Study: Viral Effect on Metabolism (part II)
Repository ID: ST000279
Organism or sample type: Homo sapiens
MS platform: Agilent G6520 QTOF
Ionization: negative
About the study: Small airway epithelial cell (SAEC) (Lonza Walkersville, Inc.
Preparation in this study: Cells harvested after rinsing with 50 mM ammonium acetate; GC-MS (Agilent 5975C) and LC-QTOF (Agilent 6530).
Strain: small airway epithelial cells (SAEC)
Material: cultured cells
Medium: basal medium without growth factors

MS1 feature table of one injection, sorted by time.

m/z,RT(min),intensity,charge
255.023,27.42,2.0e3,-
171.103,27.42,1.6e3,-
275.106,27.44,3.2e3,-
420.255,27.44,1.4e3,-
262.074,27.45,2.2e3,-
178.986,27.45,1.7e3,-
277.059,27.45,1.5e3,-
445.279,27.45,1.5e3,-
261.061,27.45,1.2e3,-
444.257,27.45,1.1e3,-
365.233,27.47,2.4e3,-
377.193,27.47,1.2e3,-
178.047,27.47,1.2e3,-
168.968,27.47,1.1e3,-
464.288,27.49,1.1e3,-
248.057,27.52,1.5e3,-
272.034,27.52,1.2e3,-
415.272,27.55,1.5e3,-
477.324,27.55,1.4e3,-
377.192,27.55,1.3e3,-
430.252,27.57,1.1e3,-
477.314,27.59,1.3e3,-
345.089,27.60,2.5e3,-
220.066,27.60,2.4e3,-
463.293,27.60,2.3e3,1
462.280,27.60,1.6e3,-
297.152,27.60,1.2e3,-
318.149,27.64,1.8e3,-
417.266,27.64,1.8e3,-
490.310,27.64,1.2e3,-
130.995,27.65,1.7e3,-
592.332,27.65,1.6e3,1
430.973,27.65,1.2e3,-
225.079,27.67,2.0e3,-
210.919,27.67,1.8e3,-
268.155,27.67,1.2e3,-
166.027,27.69,1.4e3,-
276.049,27.70,1.4e3,-
194.979,27.70,1.1e3,-
237.093,27.72,1.5e3,-
194.984,27.72,1.4e3,-
287.046,27.72,1.4e3,-
460.298,27.74,1.3e3,-
235.111,27.74,1.2e3,-
345.000,27.77,2.2e3,-
261.058,27.77,1.7e3,-
166.024,27.77,1.3e3,-
625.390,27.79,1.3e3,-
225.076,27.80,1.9e3,-
269.247,27.80,1.2e3,-
365.233,27.82,2.1e3,-
350.115,27.82,1.4e3,-
325.189,27.82,1.3e3,-
352.096,27.82,1.2e3,-
341.029,27.84,1.7e3,-
277.057,27.87,1.5e3,-
225.080,27.89,2.1e3,-
130.998,27.89,1.4e3,-
255.025,27.90,2.0e3,-
462.285,27.90,1.4e3,-
420.250,27.90,1.3e3,-
564.342,27.90,1.2e3,-
392.241,27.92,1.3e3,-
263.043,27.94,2.1e3,-
477.315,27.94,1.1e3,-
191.021,27.95,2.6e3,-
286.048,27.95,2.1e3,-
460.303,27.97,1.7e3,-
583.342,27.97,1.6e3,-
388.134,27.97,1.5e3,-
446.278,27.99,1.4e3,-
287.098,27.99,1.2e3,-
234.925,27.99,1.1e3,-
254.074,27.99,1.1e3,-
248.049,28.00,1.7e3,-
419.248,28.00,1.1e3,-
261.127,28.02,1.7e3,-
361.191,28.02,1.3e3,-
462.281,28.02,1.3e3,-
132.013,28.02,1.1e3,-
263.103,28.04,1.5e3,-
417.268,28.05,1.8e3,-
337.232,28.05,1.3e3,-
325.185,28.07,1.2e3,-
383.120,28.09,1.7e3,-
347.210,28.09,1.5e3,-
377.189,28.09,1.2e3,-
194.983,28.10,1.1e3,-
423.094,28.12,1.3e3,-
255.023,28.14,2.1e3,-
418.252,28.14,2.1e3,1
195.036,28.14,2.0e3,-
287.046,28.14,1.5e3,-
192.903,28.14,1.1e3,-
365.236,28.15,1.6e3,-
435.281,28.17,2.3e3,-
345.002,28.17,2.3e3,-
263.101,28.17,1.5e3,-
462.287,28.17,1.2e3,-
316.064,28.17,1.2e3,-
225.073,28.19,2.0e3,-
406.248,28.19,1.1e3,-
474.276,28.20,1.2e3,-
463.290,28.22,1.8e3,-
352.092,28.22,1.4e3,-
565.323,28.22,1.2e3,-
477.310,28.22,1.1e3,-
307.013,28.24,2.2e3,-
248.051,28.24,1.4e3,-
277.056,28.24,1.3e3,-
462.279,28.24,1.3e3,-
145.034,28.24,1.2e3,-
263.045,28.27,2.0e3,-
237.092,28.27,1.8e3,-
583.343,28.27,1.3e3,-
446.270,28.30,1.4e3,-
473.287,28.32,2.1e3,-
420.242,28.32,1.2e3,-
194.986,28.32,1.2e3,-
166.024,28.34,1.1e3,-
263.104,28.35,1.6e3,-
474.283,28.35,1.3e3,-
293.179,28.37,2.2e3,-
345.000,28.37,1.8e3,-
254.023,28.37,1.8e3,-
255.023,28.37,1.7e3,-
248.055,28.39,1.6e3,-
489.302,28.39,1.4e3,-
269.246,28.39,1.1e3,-
369.102,28.40,1.8e3,-
334.144,28.42,1.7e3,-
178.984,28.43,1.1e3,-
263.042,28.45,2.3e3,-
262.075,28.45,2.2e3,-
341.030,28.45,2.0e3,-
446.278,28.45,1.2e3,-
402.996,28.45,1.2e3,-
489.294,28.47,1.4e3,-
404.232,28.47,1.4e3,-
565.327,28.47,1.2e3,-
625.390,28.47,1.1e3,-
474.278,28.48,1.2e3,-
459.311,28.50,2.3e3,-
178.987,28.50,1.1e3,-
307.011,28.52,2.4e3,1
365.237,28.52,1.5e3,-
352.093,28.52,1.2e3,-
460.299,28.53,1.4e3,-
286.912,28.55,1.9e3,-
157.032,28.55,1.1e3,-
391.240,28.57,1.5e3,-
361.189,28.58,1.4e3,-
316.062,28.58,1.3e3,-
248.054,28.60,1.6e3,-
327.016,28.62,2.6e3,-
208.935,28.62,1.9e3,-
377.186,28.62,1.1e3,-
210.921,28.63,1.6e3,-
463.289,28.65,1.7e3,-
446.276,28.65,1.2e3,-
445.285,28.65,1.2e3,-
337.235,28.68,1.5e3,-
475.296,28.70,1.6e3,-
287.099,28.70,1.2e3,-
195.039,28.73,1.6e3,-
194.982,28.73,1.2e3,-
326.024,28.73,1.2e3,-
489.295,28.73,1.2e3,-
210.920,28.75,1.4e3,-
325.185,28.75,1.2e3,-
210.924,28.77,1.6e3,-
277.056,28.77,1.4e3,-
340.034,28.77,1.2e3,-
583.349,28.77,1.1e3,-
476.318,28.80,1.2e3,-
473.286,28.82,1.8e3,-
192.903,28.82,1.2e3,-
347.012,28.82,1.1e3,-
248.051,28.83,1.7e3,-
178.046,28.83,1.2e3,-
194.986,28.87,1.2e3,-
255.024,28.88,2.4e3,-
276.050,28.88,1.3e3,-
476.324,28.88,1.2e3,-
352.034,28.92,1.5e3,-
957.970,28.92,1.1e3,-
277.059,28.92,1.1e3,-
344.994,28.93,2.1e3,-
347.087,28.93,1.2e3,-
365.240,28.93,1.2e3,-
435.279,28.97,1.8e3,-
356.994,28.97,1.2e3,-
287.097,28.98,1.1e3,-
289.121,29.00,1.1e3,-
391.243,29.02,1.6e3,-
446.269,29.02,1.3e3,-
341.030,29.03,1.8e3,-
263.103,29.05,1.6e3,-
446.276,29.05,1.3e3,-
350.108,29.05,1.2e3,-
397.138,29.07,1.5e3,-
489.304,29.07,1.3e3,-
443.091,29.07,1.1e3,-
234.049,29.08,1.4e3,-
195.040,29.08,1.3e3,-
309.007,29.08,1.1e3,-
276.050,29.10,1.5e3,-
344.999,29.12,1.9e3,-
365.237,29.15,1.4e3,-
463.291,29.15,1.4e3,-
383.121,29.17,1.5e3,-
361.193,29.17,1.3e3,-
345.089,29.22,2.3e3,-
489.291,29.22,1.1e3,-
262.075,29.23,2.1e3,-
476.322,29.23,1.1e3,-
344.994,29.25,1.8e3,-
287.047,29.25,1.2e3,-
564.346,29.25,1.1e3,-
435.273,29.27,1.5e3,-
261.128,29.28,1.2e3,-
263.045,29.30,1.9e3,-
391.240,29.30,1.4e3,-
195.037,29.32,1.7e3,-
263.102,29.32,1.5e3,-
489.301,29.33,1.2e3,-
336.898,29.35,1.5e3,-
269.248,29.38,1.3e3,-
365.244,29.38,1.2e3,-
448.263,29.40,2.1e3,-
195.034,29.40,1.7e3,-
476.319,29.40,1.2e3,-
287.099,29.40,1.2e3,-
269.043,29.40,1.1e3,-
234.051,29.42,1.5e3,-
365.252,29.42,1.3e3,-
352.092,29.43,1.3e3,-
316.062,29.43,1.3e3,-
271.029,29.45,3.2e3,-
307.010,29.45,2.0e3,-
408.279,29.45,1.2e3,-
183.008,29.45,1.2e3,-
449.284,29.47,1.4e3,-
263.104,29.47,1.3e3,-
178.986,29.47,1.3e3,-
372.109,29.47,1.3e3,-
609.362,29.50,1.3e3,-
417.266,29.58,1.2e3,-
361.190,29.60,1.4e3,-
297.029,29.60,1.1e3,-
489.297,29.60,1.1e3,-
248.053,29.62,1.8e3,-
449.289,29.62,1.4e3,-
266.151,29.62,1.3e3,-
263.041,29.63,2.6e3,-
591.338,29.63,1.4e3,-
254.023,29.63,1.4e3,-
463.284,29.63,1.3e3,-
608.380,29.63,1.2e3,-
341.027,29.65,1.7e3,-
277.054,29.68,1.1e3,-
449.284,29.72,1.5e3,-
210.923,29.72,1.4e3,-
446.272,29.72,1.4e3,-
461.287,29.73,1.6e3,-
591.336,29.73,1.2e3,-
365.245,29.75,1.3e3,-
183.008,29.75,1.1e3,-
609.356,29.77,1.6e3,-
195.035,29.77,1.4e3,-
269.248,29.77,1.2e3,-
352.088,29.78,1.2e3,-
271.027,29.80,2.9e3,-
293.178,29.83,2.2e3,-
352.037,29.83,2.1e3,-
325.184,29.83,1.4e3,-
263.104,29.83,1.3e3,-
119.138,29.83,1.2e3,-
383.120,29.85,1.6e3,-
261.127,29.85,1.4e3,-
391.240,29.85,1.1e3,-
178.985,29.85,1.1e3,-
489.297,29.88,1.1e3,-
341.029,29.92,2.0e3,-
415.254,29.92,1.2e3,-
435.279,29.93,1.4e3,-
254.021,29.93,1.3e3,-
473.286,29.95,1.7e3,-
194.057,29.95,1.6e3,-
210.926,29.95,1.3e3,-
404.233,29.95,1.2e3,-
463.292,29.95,1.1e3,-
195.037,29.98,1.7e3,-
449.286,29.98,1.5e3,-
297.152,29.98,1.2e3,-
461.290,30.00,1.8e3,-
311.168,30.02,1.5e3,-
390.250,30.03,1.7e3,-
391.236,30.03,1.3e3,-
444.972,30.05,2.2e3,-
494.969,30.05,1.8e3,-
390.246,30.05,1.5e3,-
266.151,30.05,1.3e3,-
235.045,30.07,1.3e3,-
248.049,30.08,1.7e3,-
609.353,30.08,1.2e3,-
263.042,30.13,2.4e3,-
352.037,30.13,2.3e3,-
369.102,30.13,1.5e3,-
316.064,30.15,1.3e3,-
608.381,30.15,1.3e3,-
257.044,30.15,1.1e3,-
430.974,30.18,1.7e3,-
377.191,30.18,1.1e3,-
307.013,30.20,2.1e3,-
352.859,30.20,1.1e3,-
195.036,30.25,1.4e3,-
194.985,30.25,1.2e3,-
232.997,30.25,1.2e3,-
254.025,30.27,1.3e3,-
352.084,30.27,1.1e3,-
459.308,30.28,1.8e3,-
365.254,30.30,1.6e3,-
463.287,30.30,1.1e3,-
430.978,30.33,1.5e3,-
564.341,30.33,1.2e3,-
344.990,30.35,1.8e3,-
276.049,30.37,1.3e3,-
271.026,30.40,2.6e3,-
263.104,30.42,1.4e3,-
263.100,30.43,1.4e3,-
176.982,30.43,1.4e3,-
365.254,30.43,1.3e3,-
210.925,30.43,1.2e3,-
435.272,30.43,1.2e3,-
194.983,30.43,1.2e3,-
291.102,30.45,2.3e3,-
287.101,30.45,1.3e3,-
423.096,30.45,1.2e3,-
388.133,30.45,1.2e3,-
366.053,30.48,1.4e3,-
183.008,30.48,1.3e3,-
344.994,30.50,1.7e3,-
263.042,30.53,2.7e3,-
156.952,30.55,1.6e3,-
418.254,30.55,1.2e3,-
377.187,30.58,1.2e3,-
196.997,30.62,2.2e3,-
210.921,30.62,1.3e3,-
194.056,30.65,1.5e3,-
263.101,30.65,1.2e3,-
248.051,30.67,1.8e3,-
352.093,30.67,1.2e3,-
145.034,30.67,1.2e3,-
195.039,30.70,1.5e3,-
435.273,30.70,1.3e3,-
369.100,30.72,1.4e3,-
304.169,30.72,1.3e3,-
419.242,30.72,1.2e3,-
244.986,30.72,1.1e3,-
289.075,30.72,1.1e3,-
391.241,30.72,1.1e3,-
210.925,30.73,1.2e3,-
178.045,30.73,1.1e3,-
423.092,30.77,1.3e3,-
277.054,30.77,1.2e3,-
194.058,30.78,1.3e3,-
475.298,30.80,1.3e3,-
194.986,30.82,1.4e3,-
365.256,30.87,1.3e3,-
271.026,30.90,2.5e3,-
882.999,30.92,2.5e3,-
311.169,30.92,1.9e3,-
867.002,30.92,1.8e3,-
969.001,30.92,1.6e3,-
156.951,30.92,1.5e3,-
297.152,30.92,1.4e3,-
347.013,30.92,1.4e3,-
336.328,30.92,1.1e3,-
304.170,30.93,1.2e3,-
414.249,30.97,1.3e3,-
291.102,30.98,2.1e3,-
307.011,30.98,1.9e3,-
277.051,30.98,1.2e3,-
195.039,30.98,1.2e3,-
423.095,31.00,1.1e3,-
434.288,31.03,1.4e3,-
347.008,31.03,1.2e3,-
194.941,31.05,1.8e3,-
480.970,31.05,1.5e3,-
418.250,31.07,1.2e3,-
430.977,31.08,1.4e3,-
388.135,31.08,1.1e3,-
248.053,31.12,2.1e3,-
449.288,31.12,1.2e3,-
391.241,31.12,1.2e3,-
286.102,31.13,2.8e3,-
129.091,31.13,1.4e3,-
372.110,31.15,1.1e3,-
459.309,31.17,1.5e3,-
